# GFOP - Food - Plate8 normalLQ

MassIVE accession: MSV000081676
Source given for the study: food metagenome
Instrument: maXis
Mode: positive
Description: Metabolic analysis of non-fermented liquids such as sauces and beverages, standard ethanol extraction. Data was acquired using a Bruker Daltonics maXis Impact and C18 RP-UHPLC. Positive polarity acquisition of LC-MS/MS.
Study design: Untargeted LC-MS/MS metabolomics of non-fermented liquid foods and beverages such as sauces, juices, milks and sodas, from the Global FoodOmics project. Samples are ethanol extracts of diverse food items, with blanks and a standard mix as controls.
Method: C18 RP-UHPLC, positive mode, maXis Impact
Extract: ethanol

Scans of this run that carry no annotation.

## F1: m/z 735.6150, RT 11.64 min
453.3577: 2, 454.3606: 1, 732.5696: 2, 733.0415: 1, 733.5503: 7, 735.6156: 100

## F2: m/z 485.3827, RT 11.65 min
80.9503: 2, 485.3856: 100

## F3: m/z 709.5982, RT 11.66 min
133.0877: 2, 203.0555: 2, 377.2107: 1, 431.2816: 2, 453.3545: 2, 475.3144: 1, 493.2802: 1, 584.3741: 1,
666.7096: 3, 677.9652: 1, 688.7131: 1, 706.5244: 3, 706.5995: 4, 707.4241: 4, 707.5002: 3, 707.5946: 1,
707.9255: 2, 709.6002: 100

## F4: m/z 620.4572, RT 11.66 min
289.9457: 4, 331.9523: 5, 351.9590: 5, 373.9713: 5, 393.9740: 15, 413.9759: 7, 415.9738: 8, 455.9884: 12,
457.9854: 4, 475.9985: 15, 477.9864: 25, 540.0084: 77, 541.0170: 9, 558.0177: 30, 617.4614: 27, 618.4651: 11,
618.9219: 10, 620.4586: 100

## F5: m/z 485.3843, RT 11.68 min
482.5580: 3, 483.3983: 1, 485.3838: 100

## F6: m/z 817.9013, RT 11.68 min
431.2852: 3, 438.2958: 2, 460.3028: 2, 467.3079: 2, 467.8093: 2, 489.3201: 2, 496.3305: 3, 518.8523: 2,
554.3773: 3, 772.5093: 2, 772.7660: 2, 780.2742: 2, 783.7803: 2, 814.6840: 11, 815.4158: 2, 815.6855: 5,
816.3646: 2, 817.8993: 100

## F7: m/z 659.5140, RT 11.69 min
157.1046: 3, 203.0539: 3, 379.3234: 3, 380.7459: 2, 410.2509: 2, 546.3671: 2, 655.6942: 3, 655.9736: 18,
656.2007: 9, 656.4774: 14, 656.9795: 6, 657.1225: 5, 657.4818: 6, 657.8191: 2, 659.5105: 100

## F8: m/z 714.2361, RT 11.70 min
117.0925: 3, 395.2524: 3, 439.2754: 3, 497.3281: 3, 569.3765: 3, 599.4130: 3, 710.4665: 3, 710.5992: 6,
710.7306: 4, 710.8808: 4, 711.2260: 3, 711.4188: 3, 711.4850: 3, 711.6068: 8, 712.3614: 3, 712.5078: 5,
712.6269: 4, 714.2330: 100

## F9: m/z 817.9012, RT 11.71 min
240.2366: 2, 438.2864: 2, 460.3123: 2, 467.3087: 2, 489.3246: 3, 496.3333: 2, 518.3411: 3, 554.3693: 2,
772.7734: 3, 773.0179: 3, 773.2702: 4, 814.6866: 16, 814.9045: 2, 815.0496: 2, 815.3978: 2, 815.6867: 6,
816.3962: 2, 817.8978: 100

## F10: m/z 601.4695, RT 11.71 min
158.9658: 2, 365.1035: 2, 597.9135: 2, 598.4455: 8, 598.8967: 2, 598.9448: 8, 599.4478: 9, 599.9528: 6,
601.4695: 100

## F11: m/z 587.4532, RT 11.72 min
365.1036: 2, 558.0240: 3, 585.4668: 36, 585.9385: 13, 587.4539: 100

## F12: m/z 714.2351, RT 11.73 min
89.0614: 3, 431.2806: 2, 432.2751: 3, 439.2778: 3, 453.2928: 3, 461.2934: 3, 526.3419: 2, 577.3748: 3,
591.3895: 3, 666.4505: 3, 678.4714: 4, 710.6026: 2, 710.7363: 3, 711.2386: 3, 711.4216: 5, 711.6120: 7,
712.6181: 3, 714.2353: 100

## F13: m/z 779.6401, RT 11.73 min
240.2324: 2, 409.2760: 1, 467.3101: 2, 496.3298: 2, 735.9951: 5, 736.2464: 4, 736.5017: 6, 736.7520: 2,
737.0013: 2, 761.7728: 2, 762.0128: 2, 775.5983: 3, 776.0639: 2, 776.4155: 2, 776.5876: 12, 777.0660: 3,
777.5806: 21, 779.6436: 100

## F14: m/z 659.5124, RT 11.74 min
137.1106: 2, 467.3008: 2, 525.3539: 2, 554.3746: 2, 623.3987: 2, 655.6970: 4, 655.9509: 19, 656.1937: 10,
656.4617: 8, 656.7016: 4, 656.9683: 3, 657.5297: 2, 657.8818: 2, 659.5103: 100

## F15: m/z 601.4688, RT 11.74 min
203.0546: 2, 598.4470: 16, 598.9471: 12, 599.4528: 11, 599.9598: 5, 601.4698: 100

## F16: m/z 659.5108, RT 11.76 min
351.2290: 2, 365.1074: 2, 381.2376: 2, 460.3004: 2, 473.9845: 2, 655.6909: 3, 655.9494: 16, 656.1962: 12,
656.4130: 2, 656.4756: 8, 656.7003: 3, 656.8046: 2, 656.9840: 3, 657.4896: 5, 657.8420: 2, 659.5085: 100

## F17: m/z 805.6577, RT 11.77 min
213.2222: 1, 297.2791: 2, 409.2678: 1, 518.3490: 2, 736.4980: 1, 747.4957: 2, 762.0110: 2, 762.2695: 1,
773.0226: 2, 802.5353: 2, 802.8895: 42, 803.0377: 2, 803.1274: 1, 803.2255: 51, 803.5568: 41, 803.8914: 28,
803.9824: 1, 805.6561: 100

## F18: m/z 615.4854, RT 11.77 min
612.4309: 2, 612.9161: 2, 613.3035: 2, 613.4130: 3, 613.9487: 2, 615.4841: 100

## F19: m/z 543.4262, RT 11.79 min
135.0035: 2, 158.9655: 1, 540.3722: 2, 541.3500: 1, 543.4269: 100

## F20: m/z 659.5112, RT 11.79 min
439.2036: 3, 448.2959: 2, 495.2775: 5, 551.3270: 5, 552.3354: 2, 591.4018: 2, 607.3977: 5, 641.9514: 2,
655.6918: 3, 655.9479: 23, 656.1979: 17, 656.4487: 14, 656.7068: 4, 656.9522: 3, 657.4816: 5, 657.8349: 2,
659.5075: 100

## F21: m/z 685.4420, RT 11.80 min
175.1353: 1, 609.4158: 1, 666.4537: 1, 666.7063: 1, 666.9524: 1, 667.2015: 1, 667.4583: 1, 682.0018: 1,
682.5087: 1, 683.4412: 1, 685.4401: 100

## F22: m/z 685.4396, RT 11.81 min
682.0040: 1, 682.5103: 1, 685.4411: 100

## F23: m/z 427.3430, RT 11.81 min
203.0501: 4, 425.2930: 2, 425.3603: 1, 427.3430: 100

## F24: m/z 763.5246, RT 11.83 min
101.0723: 100, 102.0760: 5, 240.2355: 14, 241.2371: 7, 724.9931: 7, 725.2396: 17, 725.4875: 8, 725.7374: 5,
747.2483: 5, 747.7535: 6, 760.6447: 5, 761.4119: 5, 761.5148: 41, 761.5830: 83, 761.6301: 71, 761.7656: 64,
761.9346: 5, 762.0155: 59

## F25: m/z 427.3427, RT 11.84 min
203.0551: 3, 427.3431: 100

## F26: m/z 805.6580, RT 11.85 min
297.2836: 3, 301.2778: 2, 496.8344: 2, 761.7634: 3, 762.2709: 2, 802.8911: 59, 803.2245: 85, 803.4451: 3,
803.5591: 61, 803.8930: 37, 805.6587: 100

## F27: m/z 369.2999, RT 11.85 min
135.0022: 5, 203.0551: 8, 369.2996: 100

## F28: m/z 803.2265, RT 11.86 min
186.1241: 2, 271.2655: 2, 297.2822: 3, 321.2837: 4, 409.2674: 2, 438.2911: 3, 467.3135: 4, 496.3347: 4,
525.3519: 3, 525.4182: 2, 554.3759: 3, 554.8791: 3, 761.7631: 4, 762.0131: 3, 762.2702: 2, 783.7790: 6,
784.0257: 5, 803.2262: 100

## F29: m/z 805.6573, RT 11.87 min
297.2812: 3, 761.7578: 3, 762.2742: 3, 802.8882: 60, 803.2255: 100, 803.5601: 75, 803.8922: 35, 805.6583: 97

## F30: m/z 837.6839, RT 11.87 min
772.7726: 1, 794.5339: 1, 794.7853: 2, 795.0342: 2, 795.2865: 1, 817.3024: 1, 817.5681: 2, 817.9002: 1,
818.2308: 2, 818.8914: 1, 833.6358: 1, 834.4499: 1, 834.6349: 2, 835.4503: 1, 835.6166: 7, 835.7138: 1,
835.9612: 1, 837.6866: 100
